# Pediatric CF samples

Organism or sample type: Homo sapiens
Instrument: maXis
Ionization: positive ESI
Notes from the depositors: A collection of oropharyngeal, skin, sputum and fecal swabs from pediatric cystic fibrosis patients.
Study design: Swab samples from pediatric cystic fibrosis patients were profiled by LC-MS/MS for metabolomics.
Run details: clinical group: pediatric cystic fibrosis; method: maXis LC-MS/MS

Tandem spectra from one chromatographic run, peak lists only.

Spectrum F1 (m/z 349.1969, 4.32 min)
105.033	13
149.064	18
155.038	20
181.034	15
191.057	63
197.003	15
199.045	50
200.042	13
209.066	39
210.071	17
215.020	15
249.096	13
269.084	18
349.196	100

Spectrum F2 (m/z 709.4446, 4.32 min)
89.060	21
133.085	100
175.095	13
177.109	71
219.119	15
221.135	20
276.150	12
327.202	15
337.102	16
338.103	11
365.136	84
366.136	20
399.103	23
447.275	15

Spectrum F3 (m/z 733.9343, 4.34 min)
87.047	14
133.086	100
134.089	18
175.097	13
177.110	43
181.050	26
188.102	13
283.176	20
327.203	16
399.989	12
471.122	19
527.182	13
725.418	14
733.930	16

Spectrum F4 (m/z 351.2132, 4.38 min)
95.052	3
104.022	3
121.055	3
145.017	6
178.995	6
185.093	3
187.034	3
191.143	4
198.071	3
207.125	3
219.102	3
333.201	16
349.190	8
351.214	100

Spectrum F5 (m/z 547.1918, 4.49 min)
233.078	14
335.183	5
337.104	100
338.108	17
339.106	4

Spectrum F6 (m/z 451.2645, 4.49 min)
104.106	6
111.133	7
121.031	7
193.093	7
198.054	6
251.082	6
308.074	6
323.195	6
331.214	6
335.182	14
433.252	13
449.215	7
449.257	12
451.264	100

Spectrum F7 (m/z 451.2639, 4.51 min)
167.063	15
189.098	10
233.079	22
249.146	10
251.125	19
265.143	10
269.050	10
302.162	10
335.182	20
337.116	10
349.200	10
449.202	13
449.247	45
451.265	100

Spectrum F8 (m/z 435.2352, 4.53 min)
107.091	11
121.062	14
179.137	16
187.074	11
243.105	11
267.063	12
305.196	10
375.211	18
377.229	11
378.237	11
391.263	12
433.216	23
433.269	11
435.232	100

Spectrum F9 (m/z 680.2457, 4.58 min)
320.096	3
335.185	8
337.105	49
337.192	3
338.105	14
348.104	4
363.187	4
365.133	100
365.195	5
366.138	23
367.135	3
680.243	23

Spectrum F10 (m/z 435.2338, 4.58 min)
133.064	10
165.092	12
167.069	17
181.048	27
197.089	9
229.048	14
247.081	18
249.147	12
335.182	10
373.215	10
377.223	16
433.215	10
433.255	11
435.234	100

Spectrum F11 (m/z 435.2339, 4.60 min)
125.095	10
149.059	13
155.104	10
168.075	14
181.050	10
199.064	11
225.114	16
233.073	13
247.084	11
279.154	12
335.183	10
419.272	15
433.249	13
435.230	100

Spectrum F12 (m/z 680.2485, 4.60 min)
217.121	3
335.183	4
337.102	37
338.107	11
365.133	100
366.138	16
367.138	7
680.239	4

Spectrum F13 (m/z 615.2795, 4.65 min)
87.051	10
93.068	12
121.066	57
133.071	14
139.074	100
149.067	11
184.069	13
223.073	10
251.109	10
283.092	10
283.116	19
301.133	12
429.166	20
599.838	11

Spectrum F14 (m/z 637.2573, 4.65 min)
107.076	9
306.819	9
309.202	12
321.130	11
321.167	21
337.106	32
338.109	13
365.128	21
372.193	10
412.153	9
468.250	10
635.202	14
635.382	18
637.262	100

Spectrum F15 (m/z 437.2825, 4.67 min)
101.059	12
105.035	20
136.013	14
231.143	12
251.164	21
265.099	14
279.155	17
293.131	12
321.171	12
363.206	14
379.199	14
419.269	13
435.247	70
437.288	100

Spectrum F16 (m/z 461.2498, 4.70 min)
115.026	10
151.032	11
165.127	11
187.010	10
199.060	10
207.091	15
227.111	13
233.078	100
234.082	28
235.080	12
249.139	9
251.129	25
251.160	89
389.251	11

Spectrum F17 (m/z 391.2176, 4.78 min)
105.033	46
125.097	82
189.108	38
193.064	42
197.012	64
215.017	73
217.146	65
230.068	39
233.070	47
255.084	38
262.119	51
373.202	56
389.186	100
389.247	42

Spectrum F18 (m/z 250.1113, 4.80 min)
105.035	36
135.052	19
151.110	7
159.064	11
163.030	15
163.074	12
173.019	10
181.034	21
199.043	100
200.047	36
201.039	7
221.062	20
239.075	36
240.072	8

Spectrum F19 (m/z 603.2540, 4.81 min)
163.074	3
261.107	29
262.111	5
365.135	100
366.138	24
367.149	4
367.177	3

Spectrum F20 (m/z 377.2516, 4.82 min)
105.034	38
151.027	6
160.990	30
179.000	26
191.058	11
193.017	5
197.011	50
209.068	8
215.022	100
258.101	28
277.076	9
295.085	30
296.086	7
313.095	23

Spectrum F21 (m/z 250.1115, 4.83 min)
105.033	87
106.037	8
117.040	8
135.050	25
163.075	17
181.033	28
199.044	100
200.048	30
201.042	13
203.054	17
221.063	32
223.068	8
239.075	73
240.078	24

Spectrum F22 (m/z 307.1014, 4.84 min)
99.029	15
105.033	60
117.039	17
119.035	20
163.077	11
181.033	24
197.014	13
199.043	100
200.049	44
201.044	39
203.057	16
221.067	21
239.078	42
274.067	11

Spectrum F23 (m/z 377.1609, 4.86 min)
105.033	34
160.990	14
163.075	12
179.001	10
191.058	9
197.011	11
209.072	14
215.022	29
233.029	5
258.100	100
259.098	6
267.118	5
295.084	30
313.095	39

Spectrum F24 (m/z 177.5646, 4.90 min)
77.039	15
78.045	5
84.995	5
96.996	8
98.974	4
105.033	100
106.038	10
112.993	8
133.012	10
136.044	4
160.990	11
165.038	4
167.024	13
175.975	4

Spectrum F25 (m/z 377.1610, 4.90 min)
105.034	22
160.992	11
179.000	15
191.058	8
197.012	15
197.081	22
206.086	10
209.067	10
215.022	41
258.100	100
259.103	8
277.073	18
295.085	43
313.093	29

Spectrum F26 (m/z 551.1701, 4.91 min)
160.991	16
179.000	24
197.011	33
215.022	100
255.054	12
261.109	15
277.075	30
278.078	8
295.084	92
296.089	13
313.047	15
313.093	89
331.062	72
333.059	9

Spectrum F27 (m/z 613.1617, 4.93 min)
261.106	10
271.012	19
289.029	5
295.082	11
313.095	20
329.087	6
375.040	56
375.181	11
376.046	5
377.037	4
393.051	100
394.053	12
395.048	5
396.050	4

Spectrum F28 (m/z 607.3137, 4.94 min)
247.087	5
261.107	13
262.110	5
269.103	7
287.112	6
333.170	7
351.181	9
365.136	13
366.137	14
369.193	45
370.199	9
387.204	100
388.207	22
607.310	5

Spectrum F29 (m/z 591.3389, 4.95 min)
231.106	7
232.109	4
261.109	88
262.110	13
271.137	14
335.203	18
336.207	4
351.204	6
353.225	100
354.226	18
355.219	7
371.226	34
372.232	6
387.204	4

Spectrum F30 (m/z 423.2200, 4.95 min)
105.034	35
163.077	24
189.110	20
197.081	22
215.021	31
217.141	19
245.136	33
258.100	100
287.119	21
295.082	46
313.092	23
369.194	24
399.105	35
417.120	26

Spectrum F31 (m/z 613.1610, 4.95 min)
261.108	30
271.014	13
277.078	21
295.081	26
313.094	24
353.233	13
369.195	17
373.158	20
375.042	67
375.210	36
377.190	20
391.197	18
393.054	100
394.061	16

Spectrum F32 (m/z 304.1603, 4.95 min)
105.034	33
160.991	24
178.998	13
197.011	18
199.046	21
215.022	100
219.092	23
229.072	16
239.075	13
247.080	37
263.079	47
269.102	26
270.118	16
287.117	33

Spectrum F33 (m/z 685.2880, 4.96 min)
197.009	8
215.023	16
295.086	13
313.095	33
335.207	8
353.227	100
354.230	23
371.227	23
372.226	11
373.222	8
447.165	55
448.172	14
465.180	63
466.180	24

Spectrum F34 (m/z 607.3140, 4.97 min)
229.079	9
247.083	16
261.108	15
262.116	8
269.105	10
333.172	12
351.181	11
365.134	12
366.137	19
367.140	12
369.194	83
370.197	16
387.205	100
388.207	12

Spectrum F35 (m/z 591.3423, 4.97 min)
261.110	78
262.111	7
263.125	3
271.135	10
317.205	4
335.207	11
336.206	4
351.212	4
353.228	100
354.227	21
355.220	6
371.228	21
372.227	7
373.228	4

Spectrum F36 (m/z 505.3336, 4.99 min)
160.990	3
215.019	10
261.109	17
262.110	5
263.081	2
265.139	5
265.173	3
267.119	4
267.156	42
268.159	9
295.081	2
447.172	2
503.295	3
505.333	100

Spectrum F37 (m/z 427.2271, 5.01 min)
175.110	9
211.080	18
219.109	11
229.091	21
231.092	9
233.109	9
243.105	9
247.101	29
285.116	18
291.175	9
351.193	8
387.212	12
425.247	10
427.228	100

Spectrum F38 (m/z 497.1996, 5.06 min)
117.072	6
175.111	4
259.094	16
261.108	100
262.112	10
377.155	8
437.176	3

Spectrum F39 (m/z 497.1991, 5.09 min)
117.072	4
133.100	6
175.112	4
259.092	12
260.095	3
261.108	100
262.114	9
317.133	3
377.157	8
378.161	5
437.183	10
438.177	4
497.196	8

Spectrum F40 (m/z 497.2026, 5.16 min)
157.100	3
175.112	5
235.132	5
259.092	95
260.094	11
261.109	100
262.112	9
317.130	6
377.155	10
378.159	4
437.175	8
438.180	3

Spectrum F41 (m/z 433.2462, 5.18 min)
97.102	28
117.077	24
123.075	15
125.094	25
139.115	14
171.104	42
175.111	18
189.113	49
197.010	16
215.022	29
220.072	14
227.126	100
236.096	14
245.138	36

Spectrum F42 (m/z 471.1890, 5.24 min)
125.096	9
227.055	9
227.125	5
228.103	6
233.077	31
245.068	24
259.089	13
261.110	100
262.112	11
263.078	12
281.095	9
285.103	6
301.097	17
471.189	16

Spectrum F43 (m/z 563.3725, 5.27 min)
233.077	2
251.124	1
261.108	2
269.125	1
293.172	1
323.179	1
324.182	1
337.102	4
345.197	1
351.208	1
380.122	1
507.333	1
561.346	4
563.374	100

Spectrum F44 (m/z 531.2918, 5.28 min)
95.012	5
107.088	5
179.008	5
193.087	5
197.006	5
261.109	100
262.108	10
267.156	6
295.148	8
309.109	5
337.102	26
338.108	7
513.250	6
529.269	8

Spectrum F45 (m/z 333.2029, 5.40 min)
77.040	10
85.064	4
105.033	82
106.039	8
149.059	100
150.061	9
163.094	4
179.001	4
192.877	4
215.039	4
233.080	4
240.139	5
277.141	4
287.129	4

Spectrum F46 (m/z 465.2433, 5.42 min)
105.030	15
135.064	9
149.023	26
149.058	100
150.062	18
227.174	10
233.082	11
249.105	10
250.141	9
285.122	9
333.061	9
351.185	9
463.262	13
463.311	16

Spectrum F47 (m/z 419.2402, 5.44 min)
91.073	5
105.033	5
149.024	8
149.057	19
151.073	5
215.026	7
233.073	9
245.143	4
285.155	5
333.123	5
361.231	6
363.236	5
417.229	8
419.238	100

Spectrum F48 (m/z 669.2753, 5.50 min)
169.099	7
227.144	10
337.105	69
338.106	12
339.104	9
353.097	100
354.102	26
489.214	9
490.215	12
549.230	38
550.234	15
609.253	27
610.259	10
669.268	73

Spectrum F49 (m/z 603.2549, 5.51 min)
121.105	5
125.098	6
159.029	4
181.122	5
197.151	4
227.132	6
261.108	27
277.180	5
353.100	11
354.096	7
365.136	100
366.135	17
367.150	6
601.326	6

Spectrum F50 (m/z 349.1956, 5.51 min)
81.035	4
92.090	5
105.033	26
121.029	100
122.033	8
133.097	4
149.058	38
150.064	7
165.055	35
166.055	8
191.120	4
288.953	4
317.137	4
330.219	4

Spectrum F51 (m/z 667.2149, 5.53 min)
227.143	6
335.216	5
337.103	40
338.107	8
353.098	100
354.102	15
355.105	4
489.204	3
549.230	5
609.247	13

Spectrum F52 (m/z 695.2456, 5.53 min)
337.099	4
353.099	93
354.102	17
365.134	100
366.136	21
367.145	5

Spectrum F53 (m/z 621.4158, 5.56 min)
135.115	1
171.100	1
189.110	1
227.126	3
228.140	2
293.172	3
305.193	2
353.097	10
354.101	4
365.132	1
381.092	1
397.218	1
619.381	2
621.417	100

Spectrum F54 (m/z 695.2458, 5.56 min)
175.096	3
338.199	4
353.098	100
354.097	13
365.135	87
365.190	4
366.139	19
367.136	3
381.123	6
383.176	3

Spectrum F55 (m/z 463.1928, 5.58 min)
109.102	6
121.025	4
149.061	6
174.080	4
195.036	4
233.080	5
233.108	4
303.039	5
347.109	6
364.026	4
446.055	4
461.241	5
461.284	4
463.193	100

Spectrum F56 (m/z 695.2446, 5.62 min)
237.128	4
324.156	5
334.213	3
351.245	5
353.099	62
354.106	11
365.136	100
365.190	5
366.140	28
367.117	12
368.131	3
369.098	3
381.126	4

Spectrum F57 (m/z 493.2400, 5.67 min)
125.097	11
147.083	11
215.020	12
233.082	11
241.140	10
249.109	16
259.089	11
262.105	13
265.054	9
269.138	14
281.113	13
355.216	14
490.308	10
493.234	100

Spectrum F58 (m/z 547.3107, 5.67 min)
135.080	6
143.105	8
213.105	6
227.127	14
233.073	15
261.111	12
262.111	11
277.171	7
337.104	100
338.108	24
355.212	7
387.244	5
545.295	8
545.355	10

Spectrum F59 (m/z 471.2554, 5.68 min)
105.068	8
119.084	6
121.099	12
135.116	13
145.102	9
149.059	7
199.049	6
227.129	23
233.079	27
245.136	7
261.108	100
262.111	25
337.201	9
373.221	7

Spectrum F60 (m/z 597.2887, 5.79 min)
211.090	14
213.112	15
227.125	10
228.135	12
269.134	11
281.147	10
349.200	8
352.220	9
371.204	14
409.180	31
423.198	13
437.214	14
595.312	14
597.290	100

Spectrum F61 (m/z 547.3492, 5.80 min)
105.030	6
123.125	6
233.080	12
234.082	8
261.107	5
269.130	5
337.103	100
337.238	6
338.106	22
385.187	5
433.284	5
545.300	6
545.370	17
547.348	91

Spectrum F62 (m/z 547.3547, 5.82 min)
142.085	5
165.137	4
233.080	9
261.108	9
263.122	5
287.155	4
292.157	4
307.186	6
337.104	100
338.109	23
435.290	5
445.206	4
545.353	20
547.356	77

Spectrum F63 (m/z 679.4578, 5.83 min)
128.065	2
163.113	2
255.177	2
312.765	2
336.221	2
337.106	22
338.103	4
339.115	2
365.135	51
366.135	12
435.229	2
443.251	2
506.277	2
679.458	100

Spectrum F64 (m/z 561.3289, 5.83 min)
111.080	46
125.097	100
135.083	35
171.107	40
189.111	81
213.112	71
227.128	61
355.210	69
369.224	40
373.222	52
374.228	41
387.237	43
559.318	34
561.333	90

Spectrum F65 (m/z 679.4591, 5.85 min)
107.086	1
109.070	1
335.085	1
337.104	13
338.101	2
365.134	27
365.190	1
366.139	6
367.116	2
477.121	1
524.980	1
527.485	1
559.428	1
679.458	100

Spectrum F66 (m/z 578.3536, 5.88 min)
189.111	13
227.125	20
233.077	15
261.108	55
262.110	11
335.087	21
337.101	100
338.106	29
339.109	20
339.246	10
363.201	13
365.132	21
366.140	11
415.235	10

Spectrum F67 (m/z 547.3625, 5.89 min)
217.142	11
233.081	19
234.079	20
261.107	9
262.113	9
307.147	8
335.088	40
337.104	100
338.105	23
339.106	9
443.029	8
545.321	9
545.360	10
547.364	65

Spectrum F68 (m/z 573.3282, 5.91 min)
153.091	5
227.120	4
261.109	45
262.110	5
277.136	4
318.710	6
335.089	13
335.216	5
337.104	100
338.111	6
365.138	27
383.097	4
570.320	8
571.326	5

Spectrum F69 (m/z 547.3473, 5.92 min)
125.097	16
171.101	13
189.112	28
217.142	5
227.127	11
233.077	16
245.139	10
261.106	6
337.103	100
338.106	15
359.239	6
370.239	5
387.236	18
545.334	6

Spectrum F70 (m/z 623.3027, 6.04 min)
189.108	22
209.077	15
307.095	35
307.221	14
337.102	30
353.203	11
379.110	12
425.187	10
435.190	22
436.196	19
437.211	31
463.219	10
621.384	11
623.304	100

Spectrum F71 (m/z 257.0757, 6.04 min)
105.033	100
107.081	9
159.118	10
163.077	34
181.117	8
189.060	10
192.899	9
207.109	8
213.063	8
215.025	18
225.075	10
235.131	11
236.139	11
251.118	17

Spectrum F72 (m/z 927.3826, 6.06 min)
131.086	2
327.179	2
366.211	2
429.218	2
613.284	4
627.258	2
807.340	2
808.336	3
867.367	16
868.368	8
869.366	2
923.017	11
924.018	4
927.384	100

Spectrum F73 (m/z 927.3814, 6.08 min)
261.109	2
362.986	2
365.206	2
425.226	2
486.254	3
606.292	2
747.333	2
807.334	3
867.365	15
868.368	9
869.363	2
923.016	11
924.012	4
927.381	100

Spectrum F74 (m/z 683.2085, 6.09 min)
149.059	5
217.046	30
335.216	10
337.103	100
337.231	8
338.104	13
338.244	5
365.096	11
365.135	16
365.169	7
366.102	12
366.136	11
369.091	11
437.190	10

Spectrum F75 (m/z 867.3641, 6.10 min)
119.082	5
222.095	4
293.174	5
307.202	4
365.215	5
382.837	6
437.192	9
438.195	9
453.183	14
454.194	5
756.414	5
807.345	12
808.336	10
867.363	100

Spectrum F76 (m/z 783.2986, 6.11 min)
111.080	4
161.134	3
366.101	4
397.227	3
409.251	4
437.192	100
438.198	30
439.203	16
511.003	3
601.257	4
661.284	4
780.468	6
781.319	11
781.425	4

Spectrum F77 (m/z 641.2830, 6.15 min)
189.109	10
213.117	7
227.126	100
263.078	36
301.098	7
397.152	10
415.161	8
453.180	95
453.243	7
454.179	14
471.187	24
581.253	13
639.340	8
641.282	100

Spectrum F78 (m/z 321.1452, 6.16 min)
97.102	19
105.035	19
209.049	43
227.059	95
245.068	100
247.075	18
253.264	14
263.080	96
264.082	16
265.267	12
281.091	20
283.281	49
301.092	17
313.092	12

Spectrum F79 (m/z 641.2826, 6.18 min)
199.144	23
200.148	19
227.128	57
263.078	26
337.103	17
381.127	15
397.225	17
453.179	78
454.180	26
471.185	24
472.189	20
581.252	28
639.337	20
641.281	100

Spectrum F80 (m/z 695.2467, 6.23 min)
335.214	5
337.105	16
381.129	100
382.132	26

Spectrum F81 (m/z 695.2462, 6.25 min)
321.108	3
335.214	4
337.105	22
338.107	4
381.130	100
382.134	25
383.131	8
693.338	5

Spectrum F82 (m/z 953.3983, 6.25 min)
139.071	8
147.114	8
311.125	6
331.212	6
332.197	6
431.072	6
452.252	7
512.270	6
609.184	6
641.278	11
893.380	6
894.400	6
951.422	6
953.401	100

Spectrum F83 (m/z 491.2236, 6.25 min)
105.032	10
125.103	8
183.117	7
184.075	30
217.123	8
233.077	8
247.092	7
261.109	8
271.116	26
279.147	8
369.189	15
375.140	14
489.339	10
491.223	100

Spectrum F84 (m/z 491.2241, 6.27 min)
83.087	9
149.064	13
150.105	10
163.076	11
261.110	26
271.115	10
282.175	11
307.226	9
313.234	9
369.186	31
375.140	28
408.229	9
489.282	12
491.222	100

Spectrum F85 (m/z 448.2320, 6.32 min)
105.034	34
117.071	6
143.054	6
145.063	79
149.059	91
160.997	5
163.075	100
164.076	9
177.035	7
179.074	7
233.064	5
254.203	5
261.106	6
295.103	6

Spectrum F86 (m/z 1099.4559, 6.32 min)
81.044	5
209.113	4
255.153	5
261.113	6
264.196	4
279.203	5
337.106	10
535.362	5
711.386	4
829.433	4
1017.441	7
1039.440	8
1095.511	7
1099.458	100

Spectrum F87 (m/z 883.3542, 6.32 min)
195.117	10
209.150	10
337.104	13
572.258	12
576.219	10
585.768	10
595.290	14
603.259	11
604.117	12
619.227	37
620.236	13
631.807	11
823.349	13
883.352	100

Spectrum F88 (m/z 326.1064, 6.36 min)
105.033	67
106.036	7
149.059	100
150.063	12
181.034	3
199.045	15
207.049	3
225.060	14
251.075	3
303.072	7
311.074	3

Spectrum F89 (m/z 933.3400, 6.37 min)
619.223	100
620.227	31
621.225	10
637.235	16
638.239	5

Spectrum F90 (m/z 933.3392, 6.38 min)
619.223	100
620.226	33
621.226	10
637.234	19
638.239	5
669.332	4

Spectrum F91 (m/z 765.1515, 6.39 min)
337.102	3
451.035	43
452.038	8
453.037	3
469.046	100
470.048	20
471.046	10
